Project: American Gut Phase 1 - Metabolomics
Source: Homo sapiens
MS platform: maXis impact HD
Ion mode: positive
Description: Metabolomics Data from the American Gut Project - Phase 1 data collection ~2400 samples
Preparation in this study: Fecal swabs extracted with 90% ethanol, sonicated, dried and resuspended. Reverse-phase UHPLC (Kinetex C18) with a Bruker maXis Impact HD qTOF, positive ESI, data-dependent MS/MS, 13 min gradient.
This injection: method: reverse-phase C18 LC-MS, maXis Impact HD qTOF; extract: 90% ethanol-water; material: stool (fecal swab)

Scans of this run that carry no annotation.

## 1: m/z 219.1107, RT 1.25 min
136.9307 401
149.0396 224
186.9307 271
194.9408 299
205.8233 261
214.9311 261
217.1085 999
219.1073 961

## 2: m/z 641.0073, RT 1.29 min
197.0313 309
306.8545 206
312.9586 198
337.2202 159
347.1401 190
362.3052 373
430.0654 166
471.0656 230
478.8009 206
534.9794 151
556.0316 198
566.7154 166
582.6122 174
590.9504 127
602.0082 500
602.9574 127
632.3378 174
638.3228 159
641.0072 999

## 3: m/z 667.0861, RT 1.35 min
245.9369 71
249.9025 53
265.9237 65
283.9362 68
331.9565 50
333.9694 97
351.0729 76
359.2486 132
396.9073 76
399.9924 56
475.9933 123
477.9940 112
536.9914 65
590.7385 68
622.0300 999
623.0318 212
624.0076 56
625.0473 62
651.0649 59

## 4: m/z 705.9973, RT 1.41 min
233.0075 60
305.9266 60
306.8072 49
315.0420 74
321.0309 60
324.0143 55
399.0139 63
419.0121 47
420.9107 49
430.7647 55
483.5261 71
491.7173 52
553.9158 55
597.9106 60
630.9581 63
644.0121 999
645.0160 80
656.7482 63
658.0063 118
685.9642 47
691.2054 44
705.9869 346

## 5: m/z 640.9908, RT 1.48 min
209.0243 289
255.0051 256
258.0936 182
289.9988 165
291.9477 206
293.2222 140
300.8872 149
334.9557 182
353.9914 140
365.0753 173
371.9717 157
393.8553 190
404.0089 165
426.7901 173
427.7023 206
454.0054 248
483.9886 173
499.9823 149
521.1260 140
524.4732 173
528.0377 149
542.0222 182
565.9623 173
567.6660 215
602.0247 784
602.1427 132
624.0334 132
640.9974 999

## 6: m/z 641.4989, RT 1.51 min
164.0164 500
288.9221 574
420.8591 624
469.9735 574
495.7160 449
506.0238 824
539.9800 399
555.9597 500
562.0073 475
582.0203 624
602.0082 999
603.0374 774
604.0276 524

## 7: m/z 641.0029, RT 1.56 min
151.0072 440
232.9251 376
244.8477 247
251.9420 301
254.9459 344
396.8194 183
413.9804 193
433.0354 193
451.1678 236
469.0799 204
509.7599 290
518.0013 226
537.0723 172
546.2833 322
546.4186 247
562.0020 215
580.8414 301
581.9660 193
583.0097 183
602.0229 451
603.0227 365
614.8608 193
616.0338 279
634.3220 193
638.2572 193
641.0041 999

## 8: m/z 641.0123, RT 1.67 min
203.0609 423
225.9996 322
228.9119 322
275.1960 508
278.9120 322
284.9151 372
288.9278 355
295.0743 271
300.9354 389
308.9892 508
328.0359 406
331.9944 322
344.9004 322
377.1113 508
415.1167 305
415.9858 372
428.9770 491
451.1832 338
476.9781 338
495.9268 575
496.2772 338
535.3899 372
541.0042 355
541.5380 305
562.0146 372
568.7289 423
569.1747 389
581.9989 542
593.0090 372
600.1027 355
602.0294 999
603.0507 355
612.8979 288
634.7792 440
637.4666 423

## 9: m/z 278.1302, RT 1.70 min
183.9126 102
201.1333 130
216.0943 113
259.1146 999
260.1139 452
261.1254 90
261.8285 197
269.0444 119
275.8967 181

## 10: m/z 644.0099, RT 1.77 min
212.9180 23
236.9865 31
267.0815 20
269.9357 22
279.8483 23
335.9665 21
365.0229 22
414.7922 29
417.8882 34
450.9597 34
474.2668 27
517.9524 45
518.0029 37
521.9891 37
523.0258 32
540.7707 23
545.6671 27
548.8676 26
552.9835 26
562.0092 26
562.8348 25
568.7007 25
599.1922 28
601.2189 53
602.0216 91
637.2900 42
638.0564 22
640.9985 145
641.1874 34
644.0118 999

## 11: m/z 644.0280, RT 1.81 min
168.0049 211
225.1697 229
239.0279 165
353.8748 321
423.6808 147
444.9003 339
462.9148 275
503.0712 302
517.1417 174
518.0042 165
519.5117 202
539.0224 165
573.5590 284
582.0043 165
602.0225 513
602.1790 156
603.0367 284
622.0480 211
624.2584 165
641.0032 999
641.5026 403

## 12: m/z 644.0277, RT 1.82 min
83.0220 271
182.9758 271
248.8174 218
313.9445 167
317.9948 343
393.8812 198
402.9646 291
407.1542 218
424.8770 177
455.9957 208
517.9787 187
540.0195 416
563.0228 250
563.8485 343
582.0069 427
602.0322 416
609.1733 250
611.0606 208
622.0402 187
641.0013 999
641.2863 343
642.0109 229

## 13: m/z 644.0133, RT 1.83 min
123.9971 69
185.9790 100
228.9758 69
256.8842 59
289.9827 135
290.9854 73
299.9461 93
340.2236 107
355.9584 124
369.8642 76
377.1730 97
393.1051 114
442.8549 59
467.9866 69
508.4191 86
509.0505 100
538.0073 86
546.0079 80
562.0062 90
562.9404 90
582.0145 124
602.0251 135
602.4228 93
604.9179 62
640.9949 346
641.4254 73
644.0060 999

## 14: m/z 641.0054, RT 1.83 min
125.9960 168
167.9334 176
245.9391 134
250.9924 235
266.1030 344
271.9396 168
321.0942 176
330.0101 176
353.0523 168
369.0639 134
373.9851 201
396.9569 134
399.9609 285
409.9335 134
421.0664 168
477.9841 201
509.5132 252
510.9607 210
523.4473 227
527.8560 168
562.9594 235
575.9567 243
581.6520 160
602.0239 999
613.0328 134

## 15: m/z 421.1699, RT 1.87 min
111.0807 79
121.9529 110
178.9664 86
183.0116 82
202.9189 82
227.0948 96
245.0943 161
281.0669 79
304.9684 65
336.7913 82
347.1272 55
349.1415 89
355.1956 65
367.8596 62
375.2197 79
380.9732 76
419.2273 93
421.1667 999

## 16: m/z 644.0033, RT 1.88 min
165.9448 366
287.9510 281
317.1159 352
328.0099 296
359.0543 422
406.8255 619
421.1788 253
431.0691 338
452.8619 310
456.7907 267
511.0013 324
516.9191 338
522.0092 619
539.8973 324
563.0971 225
582.0256 296
585.0829 310
602.0437 380
622.0308 281
622.8105 253
640.9883 999
641.4960 324

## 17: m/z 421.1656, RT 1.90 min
133.1025 638
169.0484 340
272.8548 404
283.9620 340
303.1408 510
310.8724 659
343.1811 383
343.9551 659
346.1875 446
347.1224 999
348.1395 383
353.8037 404
353.9118 446
380.8755 574
386.8669 744
398.9064 425
401.2102 680
403.0355 425
403.1049 468
404.0058 361
419.1974 893

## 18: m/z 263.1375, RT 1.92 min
129.0509 52
159.0815 29
168.8575 60
173.0704 29
208.1069 41
220.8763 36
222.1119 41
222.9313 34
229.1470 34
245.0886 47
247.9978 28
261.0349 26
261.1305 999
263.1338 368

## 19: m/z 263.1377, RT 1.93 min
116.9426 19
130.9865 29
133.0181 26
175.0769 19
190.0615 37
239.0268 25
240.8878 29
243.9398 20
244.1305 34
245.9700 19
259.0535 19
261.1323 999
263.1370 297

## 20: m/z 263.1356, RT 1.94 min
89.0557 13
157.0702 13
173.1976 14
188.9909 10
194.9133 19
198.9962 16
220.0205 10
256.9470 10
261.1311 999
263.1365 247

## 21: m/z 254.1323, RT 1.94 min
87.0429 106
89.0602 606
90.0622 35
103.0399 411
104.0435 21
107.0712 67
121.0488 22
121.0849 43
124.0523 23
131.0721 69
132.0722 27
133.0858 568
134.0899 22
135.0847 18
137.9642 22
147.0638 119
151.0977 83
161.0442 38
163.0937 33
165.0777 25
175.0987 31
177.1195 83
191.0764 29
191.0972 47
195.1187 24
206.0782 20
207.1247 239
208.1269 52
232.9310 25
235.1137 69
239.1484 999

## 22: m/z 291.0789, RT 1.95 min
104.0613 52
115.0085 63
128.1067 43
151.0308 54
165.0661 54
177.0478 39
189.0410 48
195.0584 93
207.0509 52
221.0685 145
231.0854 106
232.0901 43
232.1205 63
234.8489 36
247.0849 48
252.9809 50
256.1458 97
265.0975 91
282.9218 43
288.1671 68
288.9520 70
289.0394 45
289.0905 999

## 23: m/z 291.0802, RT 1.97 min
85.1010 63
134.9710 43
146.0984 53
173.9147 55
176.9887 50
177.0444 45
190.0471 55
191.1142 81
203.0600 53
207.0535 66
215.0343 43
220.0251 73
222.8687 61
226.9313 55
231.0836 288
232.0884 61
248.0355 96
249.0427 106
250.9782 71
251.0653 73
251.7454 43
252.0821 71
265.0905 50
266.9196 83
270.8517 78
274.1309 48
278.0607 53
289.0474 58
289.0904 934
289.1779 68
291.0806 999

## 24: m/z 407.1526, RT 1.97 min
140.9176 48
163.0133 91
164.0395 48
196.0205 60
218.0262 62
237.1530 79
239.0975 71
301.1114 128
313.1722 74
327.9648 74
362.9826 79
363.0424 85
405.1511 97
407.1580 999

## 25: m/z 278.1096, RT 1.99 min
160.9853 110
172.0850 136
193.1027 89
203.1621 110
209.1552 196
236.0963 115
243.9895 149
251.9321 128
259.1121 225
260.1144 157
276.0865 89
276.1156 999

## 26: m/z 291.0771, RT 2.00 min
144.9279 36
176.0199 72
190.0447 57
221.0645 151
231.0872 57
233.0695 34
246.9880 53
247.0854 50
253.1100 48
269.0919 38
289.0883 999

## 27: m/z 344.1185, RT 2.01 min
89.0569 52
140.0696 72
181.0843 116
182.0833 46
190.0955 98
191.0737 64
194.0397 87
197.1427 107
206.0945 101
207.0126 96
222.9905 67
225.0598 72
227.0721 61
237.0608 999
238.0623 266
239.0576 52
243.0665 55
265.0813 81
281.9860 46
320.9969 156
326.1060 484
326.8476 67
327.1154 58

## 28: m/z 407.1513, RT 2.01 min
235.9038 90
259.1076 80
288.8662 114
313.9749 90
321.2062 83
333.1028 86
339.2220 194
356.0113 86
359.1234 55
389.1379 124
395.1173 73
405.0629 86
407.1558 999

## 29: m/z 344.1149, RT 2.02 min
104.9246 60
110.9720 112
145.0642 66
170.9980 52
181.0258 72
191.9788 95
194.0377 78
205.0885 118
206.0949 104
208.0542 78
213.1115 63
214.0167 66
221.0708 109
221.0953 83
225.0651 55
237.0600 999
238.0629 95
247.8963 46
259.0452 60
280.0962 52
280.9245 46
299.9678 95
301.0651 86
313.0272 92
326.1247 109
327.1097 89
342.0348 101

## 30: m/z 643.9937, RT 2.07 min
169.0114 140
190.9087 140
254.9291 191
266.9326 198
273.0031 198
282.1352 169
299.0445 169
306.9900 140
330.0913 147
342.8820 235
350.1280 125
387.0268 235
417.8918 360
463.0047 176
463.0401 118
489.0700 118
505.0790 118
582.0148 250
583.2189 176
601.0456 132
602.0471 162
603.0243 132
607.1879 213
622.0209 118
641.0007 999
641.1082 169
641.5035 367

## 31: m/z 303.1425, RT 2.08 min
82.0372 78
90.0657 67
153.0197 47
181.0811 56
186.0571 84
189.0553 84
221.0277 89
225.0269 100
227.0831 100
228.0822 131
239.0023 56
240.0502 47
245.0478 89
255.0880 98
279.0953 109
283.0417 81
283.0735 419
284.0796 89
284.1850 70
285.1657 64
297.0096 47
297.0814 114
301.0851 109
303.1394 999

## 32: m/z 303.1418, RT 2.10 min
133.0304 67
137.1316 60
153.0133 107
153.0913 77
166.0573 65
176.9408 51
181.0728 51
185.0506 74
187.0953 65
202.9592 42
213.1921 58
223.0155 42
226.0752 37
227.0357 58
239.1294 60
255.0789 146
256.0797 123
259.9368 37
280.0364 77
281.9186 39
283.0657 118
284.0735 316
285.0785 135
299.8893 53
301.0862 335
301.1580 51
303.1402 999

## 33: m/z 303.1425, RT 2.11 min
84.9632 27
105.0720 34
109.0312 44
121.0721 32
127.0562 41
170.0534 33
181.0745 34
190.0058 29
198.0566 74
199.0559 26
221.0589 37
222.0828 48
225.0699 44
226.0804 29
235.0936 22
237.0018 34
241.0788 22
247.1108 33
248.9980 33
256.8769 26
263.0819 34
274.0996 37
278.8460 27
279.0274 48
280.0452 33
283.0680 260
284.0760 104
287.1204 38
297.0389 27
301.0862 107
303.1431 999

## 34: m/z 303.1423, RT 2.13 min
89.0611 62
105.0728 44
154.9739 48
169.0855 32
170.0573 44
178.0229 28
181.0012 39
182.0577 34
210.9711 44
237.0059 67
238.0055 58
283.0740 88
284.0756 117
284.1826 67
292.9544 28
301.0837 60
301.1791 71
303.1427 999

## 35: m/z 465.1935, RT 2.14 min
109.1037 40
116.9864 54
132.8843 59
133.0809 52
144.1028 52
178.0878 61
191.0959 101
243.0801 46
246.8711 61
247.0643 40
253.1306 48
265.0993 63
317.1305 117
318.1239 77
334.9344 46
337.8618 34
346.1455 61
346.3384 54
390.0092 54
391.1531 57
392.1479 52
394.1378 40
403.0477 57
404.1621 38
405.1772 40
406.0185 40
423.1331 46
424.0229 40
425.0716 46
430.1190 36
445.4760 34
448.0486 36
448.1328 36
463.0392 40
463.0740 71
465.1978 999

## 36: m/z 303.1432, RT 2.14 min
173.0831 134
176.9453 66
206.0869 57
217.1107 73
219.0030 48
225.1047 86
226.0780 123
237.0130 50
255.0196 41
256.0758 98
257.1907 80
273.0929 36
283.0719 84
284.0756 55
298.8561 64
299.9964 48
301.0869 55
301.1767 52
303.1425 999

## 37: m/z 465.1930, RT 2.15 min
149.0957 79
168.9966 79
208.0297 59
217.0181 44
219.9224 49
252.8836 39
257.0981 79
258.1495 47
261.0688 89
288.9519 49
305.1632 49
317.1251 47
332.8789 54
359.2542 54
373.1881 49
389.1390 59
391.1602 207
442.8549 47
450.1002 44
451.1801 49
463.1600 57
463.2446 79
465.1931 999

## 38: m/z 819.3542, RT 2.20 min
197.0784 89
217.0295 63
253.9980 47
281.0266 113
325.1009 52
339.1531 45
374.9490 47
375.1390 50
380.8210 55
415.8173 60
421.1687 999
421.2372 76
422.1696 142
423.1874 60
453.4471 71
503.1117 63
506.5810 68
523.0020 97
533.9544 55
536.1133 50
565.0391 52
618.4084 58
637.9560 45
639.0422 45
644.0073 87
662.2040 45
695.0392 50
699.1492 45
742.1466 45
760.8906 50
782.8019 47
792.9103 55
793.0761 47
819.3464 60

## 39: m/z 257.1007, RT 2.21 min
131.9975 86
134.0916 53
203.0687 76
215.0296 76
221.1250 103
233.0169 56
234.9494 60
254.8290 63
257.1032 999

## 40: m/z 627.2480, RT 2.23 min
185.9462 31
192.0281 39
212.9786 42
242.0699 43
243.9332 34
245.9363 52
247.9520 34
269.1258 34
269.9408 64
271.9315 35
272.9543 35
305.0855 33
307.9545 33
330.0218 68
336.9471 38
367.3230 39
395.9664 78
413.9847 40
415.9734 70
421.1741 43
433.0550 39
457.9894 53
477.9978 121
479.0007 52
496.0215 36
511.1110 39
516.7151 42
532.1301 36
539.9908 44
542.0162 94
562.6260 40
585.0944 39
623.0294 79
624.0328 999
625.0302 159
627.2495 239
